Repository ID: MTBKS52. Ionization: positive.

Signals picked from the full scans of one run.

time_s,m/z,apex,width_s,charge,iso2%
431,963.451,1.4e1,4,-,-
432,360.279,4.9e1,4,-,-
432,346.271,3.3e1,4,-,-
432,708.370,2.6e1,4,-,-
432,661.295,2.3e1,5,-,-
433,185.988,1.8e1,8,-,-
433,159.972,1.1e1,5,-,-
434,130.968,4.6e1,10,-,-
434,155.003,3.9e1,20,-,-
434,142.959,1.3e1,5,-,-
435,100.509,2.1e1,6,-,-
435,172.002,1.1e1,8,-,-
435,139.972,8.4e0,4,-,-
436,528.159,3.4e1,4,-,-
436,112.018,3.8e1,23,-,-
436,112.965,1.3e1,7,-,-
436,117.962,1.1e1,6,-,-
436,113.015,1.0e1,3,-,-
437,115.967,1.7e1,7,-,-
437,102.015,9.1e0,4,-,-
439,158.007,1.8e1,9,-,-
440,130.971,5.1e1,6,-,-
440,145.937,1.4e1,6,-,-
440,102.096,1.9e1,7,-,-
440,143.963,1.8e1,4,-,-
442,100.511,2.6e1,10,-,-
442,241.889,1.3e1,5,-,-
443,473.143,1.1e1,5,-,-
443,165.990,1.1e1,3,-,-
443,156.965,1.2e1,4,-,-
443,114.967,9.9e0,6,-,-
445,110.020,2.5e1,50,-,-
445,172.003,9.1e0,7,-,-
445,201.011,2.6e1,18,-,-
445,226.187,1.3e1,4,-,-
446,102.010,1.1e1,5,-,-
446,130.970,5.1e1,12,-,-
446,102.094,2.3e1,15,-,-
446,111.984,1.9e1,5,-,-
447,184.993,1.2e1,6,-,-
448,156.979,1.2e1,5,-,-
448,323.090,3.2e1,10,-,-
450,238.071,1.8e1,5,-,-
450,115.966,1.3e1,6,-,-
450,166.129,9.1e0,5,-,-
451,186.961,3.7e1,24,-,-
452,267.078,3.1e1,5,-,-
453,150.142,2.0e1,2,-,-
453,710.421,1.7e1,3,-,-
453,718.408,5.1e1,5,-,-
453,489.367,1.9e1,8,-,-
453,171.104,1.9e1,8,-,-
453,158.010,1.4e1,5,-,-
453,377.314,1.2e1,8,-,-
453,123.118,1.0e1,7,-,-
453,700.459,9.1e0,3,-,-
454,354.246,5.1e1,4,-,-
454,165.130,4.8e1,10,-,-
454,389.171,2.7e1,3,-,-
454,599.175,9.1e0,2,-,-
454,612.299,4.6e1,4,-,-
454,159.119,4.4e1,4,-,-
454,407.192,1.0e1,6,-,-
455,184.978,1.1e1,3,-,-
456,386.180,2.1e1,6,-,-
456,111.522,9.9e0,5,-,-
456,481.329,1.5e1,4,-,-
456,115.966,1.0e1,4,-,-
457,367.161,3.1e1,6,-,-
457,185.990,1.2e1,5,-,-
457,125.098,1.0e1,9,-,-
457,143.963,8.4e0,3,-,-
457,102.091,1.9e1,7,-,-
458,389.164,2.7e1,4,-,-
458,723.405,1.3e1,4,-,-
458,135.118,5.1e1,4,-,-
458,596.305,3.3e1,5,-,-
458,569.357,3.0e1,5,-,-
458,489.357,1.5e1,6,-,-
458,111.081,1.4e1,5,-,-
458,139.994,9.6e0,2,-,-
459,159.121,5.2e1,9,-,-
459,177.130,4.8e1,10,-,-
459,167.147,2.8e1,5,-,-
459,481.239,2.5e1,4,-,-
459,107.085,2.2e1,3,-,-
459,109.108,1.1e1,5,-,-
459,678.224,9.1e0,6,-,-
459,133.104,5.0e1,14,-,-
459,198.164,2.4e1,8,-,-
459,151.115,2.2e1,5,-,-
461,280.103,3.1e1,8,-,-
461,186.956,2.0e1,6,-,-
461,297.108,1.5e1,5,-,-
461,169.984,1.1e1,5,-,-
462,162.140,4.9e1,8,-,-
462,181.165,9.1e0,5,-,-
462,452.239,1.7e1,4,-,-
463,270.090,2.4e1,7,-,-
463,481.247,1.5e1,4,-,-
464,237.150,2.7e1,8,-,-
464,453.287,4.3e1,3,-,-
464,749.305,3.7e1,4,-,-
464,268.086,3.6e1,4,-,-
464,135.118,2.9e1,4,-,-
464,480.243,2.9e1,4,-,-
464,123.086,1.1e1,5,-,-
464,184.988,9.4e0,5,-,-
464,538.160,9.1e0,7,-,-
465,119.086,3.5e1,2,-,-
465,121.105,3.2e1,9,-,-
465,105.071,2.1e1,8,-,-
465,215.172,1.8e1,4,-,-
465,115.077,1.0e1,6,-,-
465,137.133,3.5e1,9,-,-
467,201.014,2.1e1,12,-,-
467,185.990,1.5e1,7,-,-
467,139.997,1.1e1,9,-,-
468,186.965,3.6e1,6,-,-
468,102.094,2.4e1,11,-,-
469,155.004,3.3e1,9,-,-
471,114.972,1.9e1,9,-,-
471,102.091,1.3e1,4,-,-
471,159.971,1.1e1,7,-,-
472,155.003,3.7e1,4,-,-
472,185.987,1.5e1,3,-,-
473,531.302,4.9e1,3,-,-
473,698.303,1.1e1,4,-,-
473,568.333,4.7e1,4,-,-
473,257.233,4.1e1,12,-,-
473,641.246,1.6e1,8,-,-
473,112.963,1.1e1,9,-,-
474,299.243,1.9e1,12,-,-
474,114.967,1.2e1,5,-,-
474,142.970,1.2e1,4,-,-
475,128.954,5.0e1,53,-,-
475,117.961,1.2e1,5,-,-
475,548.303,1.0e1,5,-,-
475,283.245,3.3e1,3,-,-
475,637.244,1.5e1,4,-,-
475,312.118,9.1e0,5,-,-
476,565.310,1.5e1,4,-,-
476,111.519,1.2e1,13,-,-
477,680.287,2.0e1,5,-,-
477,679.262,1.4e1,5,-,-
477,608.307,1.1e1,8,-,-
478,568.323,4.4e1,13,-,-
479,283.246,3.7e1,4,-,-
479,186.960,3.1e1,7,-,-
479,169.983,1.6e1,4,-,-
479,155.003,2.9e1,6,-,-
479,679.275,2.1e1,10,-,-
479,102.094,1.8e1,9,-,-
480,112.518,1.3e1,5,-,-
481,283.252,2.9e1,5,-,-
481,273.225,1.0e1,5,-,-
482,184.984,1.2e1,5,-,-
482,100.014,9.1e0,9,-,-
483,111.985,2.3e1,9,-,-
485,186.966,4.2e1,6,-,-
485,185.986,1.5e1,6,-,-
485,139.991,2.1e1,8,-,-
485,102.091,1.8e1,5,-,-
486,112.017,4.1e1,22,-,-
486,149.026,1.6e1,5,-,-
488,114.971,1.1e1,8,-,-
489,111.524,1.4e1,7,-,-
490,169.980,1.5e1,6,-,-
490,258.889,1.2e1,5,-,-
490,158.004,1.8e1,7,-,-
490,102.095,1.8e1,8,-,-
491,143.963,1.5e1,7,-,-
491,112.518,1.2e1,3,-,-
491,111.982,2.3e1,5,-,-
491,149.024,1.4e1,7,-,-
492,102.016,1.3e1,5,-,-
492,112.960,1.2e1,10,-,-
492,100.013,1.1e1,4,-,-
493,172.001,1.5e1,6,-,-
493,145.935,1.2e1,7,-,-
493,303.888,8.4e0,3,-,-
494,114.979,1.4e1,4,-,-
494,117.964,1.1e1,3,-,-
495,236.940,1.0e1,5,-,-
495,130.007,1.3e1,6,-,-
496,201.012,2.8e1,7,-,-
497,115.967,2.3e1,11,-,-
497,201.008,2.2e1,5,-,-
497,139.982,2.7e1,4,-,-
497,241.889,1.7e1,7,-,-
498,228.201,4.4e1,5,-,-
498,145.960,1.1e1,5,-,-
498,114.972,9.5e0,7,-,-
498,155.000,3.7e1,17,-,-
499,130.969,5.0e1,56,-,-
499,110.019,2.8e1,46,-,-
499,158.005,2.1e1,14,-,-
499,145.931,1.1e1,7,-,-
500,111.520,1.2e1,8,-,-
500,229.198,1.0e1,4,-,-
